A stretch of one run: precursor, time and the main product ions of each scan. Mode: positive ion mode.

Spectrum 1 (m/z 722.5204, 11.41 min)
551.3275 999
607.3899 734
495.2620 505
685.4310 503
608.3947 482
552.3290 282
663.4541 255
496.2729 233
664.4493 148
439.1985 139

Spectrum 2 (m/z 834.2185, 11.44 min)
355.0696 999
299.0601 360
356.0690 290
359.0296 245
223.0650 235
285.0107 209
300.0618 198
357.0668 195
371.1061 187
429.0903 161

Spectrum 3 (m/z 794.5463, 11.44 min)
551.3287 999
607.3881 736
608.3868 558
663.4493 307
495.2660 291
553.3271 207
609.3771 162
419.0789 125
496.2616 122
607.2503 122

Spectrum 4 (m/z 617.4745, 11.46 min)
559.5168 999
560.5201 245
615.5793 154
615.5031 117
418.0306 102
358.0646 95
615.5325 85
561.5308 82
419.0352 79
530.4310 68

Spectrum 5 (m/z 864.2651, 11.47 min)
355.0707 999
237.0795 721
359.0278 519
299.0612 405
356.0710 394
429.0888 290
371.0984 205
357.0717 177
281.0520 151
372.1004 133

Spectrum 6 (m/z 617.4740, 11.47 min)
559.5129 999
289.0002 182
419.0351 177
560.5347 163
203.1729 160
615.5812 155
531.3257 137
223.9359 101
239.0891 86
395.0622 77

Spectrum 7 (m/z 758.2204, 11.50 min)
299.0617 999
239.0962 290
355.0630 254
359.0291 234
301.0543 230
429.0927 230
339.2939 219
281.0501 208
357.0695 204
199.0270 185

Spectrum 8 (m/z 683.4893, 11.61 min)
552.3268 999
233.1749 983
615.4925 779
551.3190 702
680.5549 656
621.4304 637
663.4465 598
608.3830 505
495.2762 490
408.3141 470

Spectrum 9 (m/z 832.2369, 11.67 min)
355.0680 999
299.0626 504
356.0717 397
429.0841 232
415.0413 194
359.0280 181
239.0962 176
221.0853 156
281.0514 155
419.0002 147

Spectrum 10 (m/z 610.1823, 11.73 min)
355.0703 999
299.0601 922
356.0730 662
285.0081 574
239.0925 466
400.9828 296
418.9947 267
344.9656 245
420.9984 229
308.2952 214

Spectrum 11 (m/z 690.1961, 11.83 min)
361.0268 999
360.0294 596
362.0258 549
359.0286 520
358.0682 342
342.0179 328
239.0961 322
357.0701 306
355.0701 274
432.0893 260

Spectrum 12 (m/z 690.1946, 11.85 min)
361.0256 999
360.0273 591
359.0293 574
362.0261 500
357.0685 431
343.0164 372
225.0441 336
356.0707 276
358.0680 272
431.0877 269

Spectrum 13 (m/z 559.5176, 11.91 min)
559.5190 999
225.0619 144
513.3583 113
345.2924 90
471.2455 86
235.1967 84
301.0627 83
279.0379 80
418.9866 75
515.3199 75

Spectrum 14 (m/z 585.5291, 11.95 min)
585.5322 999
301.0162 198
456.2463 157
247.0456 146
221.1335 115
274.1005 96
317.1190 59
382.1114 52

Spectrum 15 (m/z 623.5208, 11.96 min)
623.5220 999
227.2347 89
620.3677 88
621.5435 72
621.3586 68
286.0016 67
576.9702 57
233.0915 51
354.1336 39
313.3195 37

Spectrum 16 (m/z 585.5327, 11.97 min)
585.5328 999
483.9947 154
265.1721 137
464.3032 137
526.0453 137
502.3175 125
299.2552 116
541.0097 114
541.3202 111
287.0053 100

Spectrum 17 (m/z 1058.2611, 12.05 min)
355.0695 999
372.1011 399
356.0634 338
299.0616 325
371.0989 317
489.0518 278
357.0682 275
415.0364 262
373.0867 240
239.0979 218

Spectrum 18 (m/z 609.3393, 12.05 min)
609.3386 999
313.1316 141
241.1031 140
285.0231 135
283.2972 131
300.0605 127
346.9908 122
409.2202 122
357.0457 118
356.1087 113

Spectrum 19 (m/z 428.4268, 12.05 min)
428.4220 999
276.1426 102
367.1895 102
426.3891 71

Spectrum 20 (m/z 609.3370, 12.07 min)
609.3420 999
400.9808 160
295.2494 111
305.2526 103
338.1328 101
285.0091 100
292.2927 94
355.0675 94
240.0951 89
606.4459 89

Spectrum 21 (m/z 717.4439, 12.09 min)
717.4415 999
461.2037 482
601.5170 281
599.5068 237
576.5026 231
603.5297 230
575.4971 214
325.1607 208
600.5132 192
549.4833 172

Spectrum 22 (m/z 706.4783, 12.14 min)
706.4817 999
226.9514 734
611.5034 600
704.4043 279
688.4018 210
702.8877 199
639.6846 188
184.0732 164
589.5142 159
684.0448 156

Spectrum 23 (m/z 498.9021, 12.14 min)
226.9501 999
496.3425 166
275.0951 164
459.8125 162
496.8575 161
425.9081 159
496.4742 147
331.2094 142
343.7998 120
191.9934 112

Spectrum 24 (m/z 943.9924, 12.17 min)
943.9852 999
549.4866 221
226.9473 205
459.8149 181
372.2175 152
386.9295 138
325.0872 136
416.8664 135
548.8414 133
746.2153 133

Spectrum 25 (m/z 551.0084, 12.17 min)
482.9868 999
537.4952 973
522.2698 939
518.9963 835
488.8847 792
495.6602 775
479.4713 766
523.9466 758
416.4734 732
453.9676 732

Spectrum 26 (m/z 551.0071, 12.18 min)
397.9670 999
431.4987 945
454.9839 864
427.9636 796
533.7888 776
549.4796 776
441.9603 770
523.9754 763
545.9707 749
442.9670 742

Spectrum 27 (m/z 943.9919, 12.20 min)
943.9880 999
682.6313 345
551.2108 244
473.2496 196
283.2089 192
802.5005 187
292.8966 173
212.2419 167
657.1077 166
890.9061 164

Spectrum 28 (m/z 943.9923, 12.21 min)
943.9925 999
681.9204 112
808.4119 91
481.2771 84
641.3790 84
277.2199 79
909.1910 79
563.5143 74
622.0158 72
470.5233 70

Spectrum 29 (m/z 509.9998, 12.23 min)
451.4948 999
424.4836 866
433.4763 762
442.4897 762
411.8105 664
365.3388 629
322.0295 606
391.7113 600
386.4669 589
302.9789 583

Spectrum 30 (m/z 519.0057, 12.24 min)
451.4900 999
424.4819 959
395.9881 462
433.4667 424
433.9460 398
368.9754 384
345.3242 354
371.8097 349
442.4838 344
453.9598 306

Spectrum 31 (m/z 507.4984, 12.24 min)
424.4803 999
395.9830 945
222.8996 771
395.4770 681
424.9802 605
445.7459 574
480.4696 556
401.1817 546
388.7960 519
386.4706 506

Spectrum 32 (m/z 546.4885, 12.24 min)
546.4904 999
528.4690 320
213.0955 300
177.1918 283
487.2235 253
351.8011 222
303.1164 200
494.9713 181
416.9789 177
346.7947 171

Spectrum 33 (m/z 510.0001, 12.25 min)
395.4866 999
424.4694 885
368.9724 518
433.4858 468
404.4956 429
453.9436 337
330.9761 293
391.4070 269
433.1460 260
313.0664 240

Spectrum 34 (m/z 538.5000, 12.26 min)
421.5018 999
480.9654 534
400.3755 512
378.0833 495
503.0386 474
297.9124 435
433.4827 435
250.9412 426
498.5304 422
512.1429 413

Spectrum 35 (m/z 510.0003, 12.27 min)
395.4822 999
424.4694 670
386.4754 434
442.4901 331
498.4968 259
395.9807 255
451.4996 243
325.8629 234
451.9521 234
458.7173 230

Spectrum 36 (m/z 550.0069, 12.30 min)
523.9529 999
454.9505 966
432.1423 704
392.2116 666
441.5081 660
416.7318 655
191.1244 650
470.2199 650
385.6793 633
545.9475 628

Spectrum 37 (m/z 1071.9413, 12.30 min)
1011.9031 999
1029.9172 557
1047.9198 458
922.0151 268
923.0338 248
1031.9052 243
789.9749 225
1049.9146 203
1012.9104 199
1045.9253 166

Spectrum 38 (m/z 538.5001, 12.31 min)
451.4874 999
507.4957 821
320.8265 797
232.9603 772
508.5008 656
383.7045 643
475.2497 643
526.9858 643
343.9480 638
493.1418 638

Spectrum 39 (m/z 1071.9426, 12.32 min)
1011.9082 999
1047.9290 484
1029.9170 355
922.0083 347
1013.8809 225
1049.9264 220
1030.9078 187
1014.9236 183
240.0933 152
342.9244 152

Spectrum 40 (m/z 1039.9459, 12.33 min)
1039.9332 999
1021.9283 556
995.9651 488
922.0096 425
1022.9390 298
977.9528 271
979.0161 223
326.1252 208
881.9929 198
816.5560 195

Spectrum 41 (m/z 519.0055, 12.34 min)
386.4761 999
480.4900 655
433.4833 617
424.4701 536
451.4896 428
395.4874 420
424.9802 299
442.4827 294
507.4963 285
453.9419 249

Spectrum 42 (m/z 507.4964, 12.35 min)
442.4730 999
395.4810 837
451.4861 502
433.4793 491
404.4988 351
306.8700 346
480.6966 346
329.9646 324
302.9822 313
317.9879 302

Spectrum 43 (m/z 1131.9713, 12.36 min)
210.9680 999
212.9647 326
1011.9120 276
1029.9178 232
211.9643 183
1031.9138 165
922.0068 158
1047.9320 146
1049.9303 115
375.0050 113

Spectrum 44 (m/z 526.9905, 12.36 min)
453.9555 999
395.9848 684
395.4810 644
424.4700 639
451.4859 639
361.0377 629
348.9827 517
442.4895 487
371.8502 477
392.2839 467

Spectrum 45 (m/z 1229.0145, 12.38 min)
1229.0170 999
921.9993 238
663.7485 155
405.0032 147
380.8940 145
990.4987 144
661.8530 143
691.7963 140
1082.2854 138
922.9879 125

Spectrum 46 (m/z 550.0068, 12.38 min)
441.5059 999
410.3094 674
453.9444 646
433.9421 641
421.4892 632
166.9524 619
386.9779 596
452.0053 596
288.9936 582
375.9891 555

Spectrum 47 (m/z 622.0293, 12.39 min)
622.0278 999
540.0113 155
489.4362 109
368.7221 108
413.9697 94
331.9637 92
328.8763 91
351.9554 89
415.9716 87
551.7850 83

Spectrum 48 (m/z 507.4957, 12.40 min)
377.4662 999
424.4795 943
451.9901 928
442.4845 827
386.4751 654
433.4922 568
311.1641 563
363.8218 522
408.1682 522
395.8235 517

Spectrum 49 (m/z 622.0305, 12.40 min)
622.0288 999
540.0056 261
558.0150 129
463.7088 109
420.8483 91
350.7270 90
416.8013 84
459.7865 78
512.8844 78
519.8652 75

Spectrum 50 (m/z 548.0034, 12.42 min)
451.4787 999
349.8380 778
467.7930 767
375.9896 739
423.4663 723
545.9687 718
516.4352 690
543.9518 662
546.3508 662
380.7616 596

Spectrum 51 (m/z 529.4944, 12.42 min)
433.4818 999
395.4758 642
424.4697 571
387.3175 538
451.9905 533
442.4863 523
302.9491 476
443.6571 471
454.9593 471
441.4910 461

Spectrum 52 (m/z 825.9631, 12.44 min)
629.9003 999
405.0270 941
623.3090 892
596.8693 873
618.8836 864
685.2958 854
600.0909 844
376.1722 796
822.0245 796
643.0777 727

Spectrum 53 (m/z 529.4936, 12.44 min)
424.4737 999
395.4810 917
442.4822 734
368.9705 706
451.5011 485
405.8110 366
477.0917 362
400.9359 359
376.0079 353
498.0679 331

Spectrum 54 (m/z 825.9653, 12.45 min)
825.9730 999
552.1521 193
821.9982 174
660.0860 158
582.3607 124
681.1881 107
617.9313 106
523.8167 104
517.0815 101
559.7562 101

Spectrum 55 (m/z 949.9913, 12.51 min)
922.0088 999
923.0009 360
677.9564 194
395.4870 170
634.1210 156
890.0510 151
947.0241 147
905.0293 144
582.6119 137
693.9450 135

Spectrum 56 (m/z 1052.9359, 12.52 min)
922.0084 999
922.9971 278
1047.9429 275
1011.9030 201
512.8013 185
650.9162 156
943.9819 149
864.6854 134
965.5944 134
954.9304 131

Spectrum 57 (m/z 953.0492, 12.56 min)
922.0117 999
923.0121 375
902.0008 132
432.9962 106
536.9394 75
658.8436 73
365.3857 68
458.9356 67
362.3537 66
593.4146 63

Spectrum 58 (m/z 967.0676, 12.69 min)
922.0095 999
923.0024 300
648.3707 124
311.2466 105
337.9810 101
407.3396 93
477.4275 81
592.3411 81
627.8522 78
813.0162 76

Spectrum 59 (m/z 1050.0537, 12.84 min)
922.0131 999
923.0137 166
728.7239 124
325.2925 120
1011.9109 98
1029.9446 98
1047.9272 96
1047.9816 95
480.8310 92
658.9495 77

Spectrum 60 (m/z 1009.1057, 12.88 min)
922.0271 999
1005.9641 658
1006.9924 273
829.7185 195
320.1576 193
790.7350 180
484.4901 177
993.9747 177
396.8509 174
357.9736 171

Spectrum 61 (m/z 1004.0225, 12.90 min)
943.9880 999
922.0139 348
945.0137 243
201.1101 167
742.7766 165
456.9418 155
767.1456 138
409.9667 129
508.9261 117
754.6279 114

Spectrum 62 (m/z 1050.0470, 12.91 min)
922.0051 999
922.9990 466
1011.8998 286
978.0466 218
544.5270 192
249.0717 183
242.9938 144
881.9683 122
675.8243 110
778.7316 108

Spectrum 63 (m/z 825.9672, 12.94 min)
825.9671 999
823.0208 195
510.9059 140
652.9498 135
235.9630 124
459.8796 123
697.7836 108
574.9099 107
545.3831 106
578.9990 104

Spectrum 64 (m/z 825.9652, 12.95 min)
825.9604 999
822.0258 151
693.9474 84
514.9891 73
652.6651 71
583.9304 68
458.9926 65
477.7483 60
670.7946 58
649.6996 56

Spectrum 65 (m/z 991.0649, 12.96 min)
922.0093 999
923.0146 122
397.9407 115
968.5748 72
592.8525 71
693.5040 64
577.0317 61
442.3988 60
654.9756 59
922.1229 56

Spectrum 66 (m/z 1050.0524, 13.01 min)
922.0081 999
923.0304 516
505.5228 203
1011.8842 183
856.3362 176
642.6426 151
689.6289 151
944.0330 148
411.9388 144
1029.9185 144

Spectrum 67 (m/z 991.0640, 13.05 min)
922.0159 999
656.2927 112
233.8753 107
626.5484 89
923.0084 88
697.2487 87
658.6888 85
434.8884 70
714.9752 68
493.8185 63

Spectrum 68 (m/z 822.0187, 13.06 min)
822.0201 999
604.8969 504
701.1215 490
567.8466 459
569.6573 419
490.9456 358
678.0901 343
533.1962 303
470.8868 293
336.1673 288

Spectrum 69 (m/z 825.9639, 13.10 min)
825.9618 999
245.0625 111
636.1954 111
434.9565 98
409.0172 84
531.8098 83
353.0501 72
265.1817 71
512.9159 65
555.0276 60

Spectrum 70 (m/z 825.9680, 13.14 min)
825.9662 999
580.8144 130
596.8835 121
400.0283 112
617.2338 111
440.8310 107
225.1844 105
654.9562 104
555.5305 99
489.0429 93

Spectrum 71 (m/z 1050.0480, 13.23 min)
922.0187 999
923.0099 447
1011.9058 226
437.8551 161
1048.0160 156
535.2064 135
666.7350 135
740.8455 126
1045.9429 125
448.9135 123

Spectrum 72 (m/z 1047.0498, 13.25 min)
922.0185 999
1011.9072 196
923.0038 136
1013.8909 131
794.2092 123
944.9636 122
808.8274 117
1029.9994 112
733.8796 103
872.0301 103

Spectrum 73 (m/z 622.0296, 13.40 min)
622.0289 999
540.0041 170
558.0155 150
393.9709 89
337.0609 61
388.8126 56
510.9560 55
358.0939 54
582.1619 53
357.8411 51

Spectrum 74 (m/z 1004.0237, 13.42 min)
943.9836 999
945.0052 306
922.0179 267
434.4305 173
425.3653 129
406.4406 127
451.4881 108
415.8001 96
366.3071 92
638.0543 87

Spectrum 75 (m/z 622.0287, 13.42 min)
622.0305 999
540.0040 244
442.3343 87
587.2285 73
558.0135 67
382.9755 65
253.9162 64
447.9392 59
493.0978 58
482.9571 53

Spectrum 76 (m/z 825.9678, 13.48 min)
825.9665 999
550.7905 78
822.0181 62
449.0013 59
469.3289 59
606.8814 58
600.7413 57
742.9385 55
493.0796 54
378.8977 49

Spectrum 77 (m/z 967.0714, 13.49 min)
922.0085 999
272.9928 143
378.4624 143
666.7686 131
473.9026 122
922.1874 119
673.8159 108
770.0820 99
650.6416 97
927.5428 93

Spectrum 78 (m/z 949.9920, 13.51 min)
922.0144 999
923.0118 226
838.6968 149
480.4931 140
944.9916 140
941.5356 125
737.3975 119
723.5714 114
946.9725 114
425.0501 108

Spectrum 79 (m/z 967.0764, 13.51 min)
922.0073 999
923.9842 190
923.0020 159
724.4001 127
902.0315 106
650.8903 97
554.7734 93
705.9794 93
562.0115 87
652.5693 83

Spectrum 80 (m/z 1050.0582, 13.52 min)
922.0141 999
758.8008 111
573.0756 104
1048.0137 100
931.6618 97
923.0339 96
1011.9066 96
798.8994 95
872.6301 91
771.3361 88

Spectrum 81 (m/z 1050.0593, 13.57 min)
922.0109 999
923.0127 251
789.9836 133
881.7497 115
1032.9193 114
754.9043 107
816.7829 97
511.5269 88
1030.9081 81
1011.9270 77

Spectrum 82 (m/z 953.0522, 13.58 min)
922.0139 999
923.0135 367
787.8563 113
768.6604 104
901.9943 95
924.0150 92
545.9368 91
610.9841 91
481.9174 86
653.6772 84

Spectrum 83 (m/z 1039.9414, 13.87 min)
922.0082 999
1039.9347 481
977.9435 285
923.0188 273
815.4772 196
870.6223 168
1021.9073 168
691.7419 162
1011.9249 158
1023.9416 156

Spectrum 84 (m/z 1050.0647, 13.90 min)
922.0159 999
923.0146 310
1048.0068 259
393.0145 204
1047.9390 193
918.8769 180
701.8359 170
614.8410 155
675.5364 146
1034.9564 146

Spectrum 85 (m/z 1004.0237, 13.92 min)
944.0010 999
944.9957 310
946.0054 256
590.7608 156
719.0902 148
511.0083 131
625.0413 127
674.7625 116
922.0252 116
730.6696 104

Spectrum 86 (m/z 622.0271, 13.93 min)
622.0264 999
540.0067 132
477.9848 120
290.9545 72
494.0818 57
489.0709 44
387.9212 43
558.0147 42
448.5038 37
432.9124 35

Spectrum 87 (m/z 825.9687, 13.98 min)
825.9619 999
594.9774 197
671.8291 144
494.5029 133
548.4172 133
693.9393 128
796.4020 128
456.0088 119
584.9362 107
791.0190 106

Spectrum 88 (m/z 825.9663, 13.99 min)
825.9658 999
822.0166 138
594.0199 127
766.9390 114
823.0047 104
574.7286 103
493.0018 95
403.0423 93
638.7535 91
361.0569 87

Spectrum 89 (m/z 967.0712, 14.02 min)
922.0018 999
636.5886 173
701.7291 173
538.8666 160
677.0327 147
922.9959 139
600.8345 124
950.9813 124
622.7432 123
745.8564 119

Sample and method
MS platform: maXis
Study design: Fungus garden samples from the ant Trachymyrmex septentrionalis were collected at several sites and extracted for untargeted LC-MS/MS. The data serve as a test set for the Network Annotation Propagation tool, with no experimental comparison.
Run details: method: C18 reversed phase, ESI, maXis Q-TOF; run type: blank
Dataset: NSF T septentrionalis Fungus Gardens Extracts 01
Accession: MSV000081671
